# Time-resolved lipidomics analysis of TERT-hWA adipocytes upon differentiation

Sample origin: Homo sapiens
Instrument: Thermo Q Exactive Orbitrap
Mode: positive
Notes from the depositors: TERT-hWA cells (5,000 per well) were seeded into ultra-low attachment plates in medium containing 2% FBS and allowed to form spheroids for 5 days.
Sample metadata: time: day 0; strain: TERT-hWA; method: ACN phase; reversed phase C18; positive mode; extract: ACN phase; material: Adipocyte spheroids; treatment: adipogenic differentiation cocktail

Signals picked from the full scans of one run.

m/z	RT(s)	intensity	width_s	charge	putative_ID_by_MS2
391.2848	1646	8.9e6	748	1
279.1595	1646	7.4e6	802	-	C16H23O4+
548.5047	1646	3.6e6	526	-	C35H66NO3+
329.0054	1646	2.8e6	855	-
369.1255	1646	7.1e5	762	-	C21H22O4P+
251.0471	1646	4.2e5	812	-
308.2799	1646	3.6e5	1290	-
550.5113	1646	3.1e5	481	-
492.4056	1648	5.3e5	597	1	C30H54NO4+
468.3903	1648	3.5e5	1260	-
275.2585	1648	2.7e5	959	-
363.2532	1648	1.9e5	664	1
370.1290	1654	1.8e5	658	-
492.4420	1654	1.7e5	354	-
255.2322	1656	2.1e5	890	-
570.4587	1659	3.1e5	1167	-	C29H64NO9+
378.2492	1661	3.7e5	740	-
318.1915	1661	2.1e5	682	-
262.9130	1664	2.0e5	367	-
483.4095	1667	1.7e5	1026	-
267.1723	1672	4.1e5	1188	-	C12H28O4P+
267.1958	1672	3.3e5	996	-
291.2533	1672	2.3e5	1053	-
273.1850	1675	3.4e5	807	-
420.3197	1675	1.8e5	589	-
403.2332	1675	1.8e5	746	-
330.9003	1677	1.9e5	412	-
251.1857	1680	6.7e5	1234	-	C12H27O5+
264.2537	1683	2.5e5	1045	-
280.1628	1688	1.3e6	826	-
283.2635	1688	5.3e5	1379	-
478.3900	1691	3.1e5	682	-
764.5752	1691	3.1e5	515	-
330.0089	1693	2.9e5	746	-
372.3197	1693	1.9e5	642	-
284.9615	1698	1.5e6	499	-	C6H12Cl3O4P [M+H]+
286.9585	1698	1.4e6	486	-
259.1908	1698	5.3e5	860	-	C14H27O4+
271.1461	1698	4.2e5	648	-
272.1860	1698	2.3e5	890	-
439.3830	1706	1.7e5	1004	-
304.2486	1709	7.7e5	674	-
327.0084	1712	2.8e6	868	-
438.3796	1722	6.2e5	1186	-	C23H52NO6+
526.4324	1738	4.3e5	1317	-	C27H60NO8+
289.2740	1743	2.8e5	967	-
562.3665	1743	1.8e5	735	-
287.2220	1746	4.4e5	648	-
277.1287	1749	5.7e5	868	-	C12H21O7+
288.9556	1751	4.7e5	483	-
328.0818	1770	2.6e5	706	-
269.2479	1770	1.9e5	871	-
363.1720	1775	2.0e5	847	-
540.4479	1777	2.3e5	887	-
422.3269	1777	1.7e5	794	-
614.4847	1785	2.4e5	1186	-
398.8880	1804	2.0e5	407	-
425.2153	1817	2.1e5	1244	-
410.8568	1841	2.9e5	1258	-
314.2693	1851	2.2e5	1180	-
311.1470	1859	2.0e5	804	-
251.0005	1865	2.2e5	648	-
348.9905	1867	2.5e5	807	-
553.4601	1870	8.2e5	483	-
556.4429	1870	2.5e5	1103	-
478.8446	1886	2.2e5	1260	-
600.4689	1886	1.7e5	858	-
383.2046	1888	7.3e5	1276	-
294.1551	1894	2.2e5	818	-
415.2731	1894	1.9e5	1124	-
302.1448	1899	4.3e5	1047	-
281.1735	1899	1.9e5	1087	-
342.8691	1904	2.0e5	1148	-
269.1363	1907	2.4e5	871	-
341.1575	1907	1.7e5	754	-
412.8537	1912	1.8e5	1180	-
285.1313	1915	1.7e5	717	-
424.3639	1920	3.4e5	1250	-
328.0119	1920	3.2e5	698	-
327.1418	1920	1.9e5	810	-
301.1414	1923	2.3e6	1076	-
336.1290	1923	2.7e5	1095	-
350.9875	1923	2.4e5	802	-
512.4166	1928	3.0e5	1170	-	C26H58NO8+
309.2041	1928	2.6e5	802	-
267.1207	1928	1.9e5	751	-
554.4634	1931	2.9e5	468	-
330.2196	1931	2.8e5	1303	-
482.4060	1933	5.3e5	1271	-	C25H56NO7+
335.1256	1936	1.2e6	1148	-
271.1156	1936	2.2e5	757	-
437.8758	1936	1.7e5	1124	-
265.2166	1939	1.9e5	772	-
393.2988	1941	3.7e5	1303	-
284.9105	1941	3.4e5	1223	-
546.8321	1941	1.9e5	256	-
272.9417	1952	4.0e5	420	-
311.9294	1952	2.4e5	277	-
420.8855	1955	1.0e6	209	1
352.8979	1955	8.8e5	269	-
488.8732	1955	8.5e5	164	-
556.8607	1955	6.7e5	127	-
624.8482	1955	6.0e5	56	-
340.9292	1955	5.7e5	415	1
692.8355	1955	4.7e5	16	-
408.9169	1955	4.2e5	272	-
760.8231	1955	4.1e5	16	-
447.9047	1955	3.7e5	143	-
326.3785	1955	3.7e5	444	1
828.8105	1955	3.5e5	13	-
476.9045	1955	3.4e5	238	1
379.9170	1955	3.3e5	251	-
354.8948	1955	2.9e5	240	-
515.8925	1955	2.8e5	124	-
544.8921	1955	2.8e5	164	1
490.8700	1955	2.5e5	175	-
612.8793	1955	2.4e5	56	-
558.8576	1955	2.3e5	61	-
583.8798	1955	2.3e5	58	-
269.2096	1955	1.9e5	1130	-
626.8453	1955	1.8e5	101	-
651.8675	1955	1.7e5	64	-
362.9266	1957	1.6e7	13	1
430.9143	1957	1.6e7	13	1
498.9019	1957	1.1e7	13	1
566.8894	1957	8.2e6	13	1
294.9392	1957	8.2e6	13	1
634.8768	1957	6.6e6	13	1
702.8642	1957	5.6e6	13	1
770.8517	1957	4.6e6	11	1
838.8391	1957	3.4e6	11	1
974.8142	1957	1.9e6	11	1
736.8579	1957	1.4e6	11	-
1042.8019	1957	1.4e6	11	1
804.8454	1957	1.3e6	11	-
668.8706	1957	1.3e6	8	-
872.8329	1957	1.0e6	11	-
273.1676	1957	7.6e5	172	-
299.1105	1957	4.7e5	1092	1
600.8832	1957	4.5e5	11	-
255.0590	1957	4.4e5	1132	-
771.3533	1957	3.8e5	8	-
737.3597	1957	3.7e5	11	-
839.3410	1957	3.0e5	11	-
873.3345	1957	3.0e5	11	-
731.8438	1957	3.0e5	11	-
765.8377	1957	2.8e5	11	1
703.3656	1957	2.8e5	11	-
669.3722	1957	2.8e5	8	-
697.8501	1957	2.8e5	11	-
833.8252	1957	2.6e5	8	-
901.8119	1957	2.5e5	8	-
896.7975	1957	2.5e5	13	-
663.8562	1957	2.2e5	11	-
867.8183	1957	2.1e5	8	-
964.7848	1957	1.8e5	13	-
680.8671	1957	1.7e5	24	-
906.8267	1960	2.4e6	11	1
1110.7895	1960	8.5e5	11	-
300.8957	1960	7.9e5	11	-
940.8204	1960	7.8e5	11	-
378.9007	1960	7.7e5	11	-
446.8883	1960	7.4e5	11	-
368.8831	1960	7.3e5	11	-
436.8709	1960	6.1e5	11	-
514.8760	1960	5.7e5	11	-
1178.7775	1960	5.6e5	11	-
1008.8083	1960	5.5e5	11	-
504.8587	1960	4.9e5	11	-
310.9130	1960	4.4e5	11	-
324.2172	1960	4.3e5	19	-
582.8634	1960	4.2e5	13	-
1076.7959	1960	4.1e5	11	-
572.8466	1960	4.1e5	24	-
640.8340	1960	3.4e5	21	-
650.8510	1960	3.1e5	13	-
805.3470	1960	3.1e5	11	-
351.0997	1960	3.0e5	29	1
718.8384	1960	2.9e5	11	-
778.8391	1960	2.5e5	11	-
846.8267	1960	2.5e5	11	2
907.3285	1960	2.5e5	11	2
708.8209	1960	2.5e5	21	-
941.3223	1960	2.4e5	11	-
812.8324	1960	2.3e5	11	-
786.8259	1960	2.3e5	13	-
317.1153	1960	2.0e5	69	-
710.8513	1960	1.9e5	11	2
744.8452	1960	1.7e5	11	2
676.8578	1960	1.7e5	8	-
854.8132	1960	1.7e5	13	-
776.8076	1963	2.2e5	19	-
844.7948	1963	1.9e5	19	-
773.8290	1963	1.9e5	13	-
841.8164	1963	1.7e5	13	-
807.8225	1963	1.7e5	13	-
271.0332	1965	2.0e5	30	-
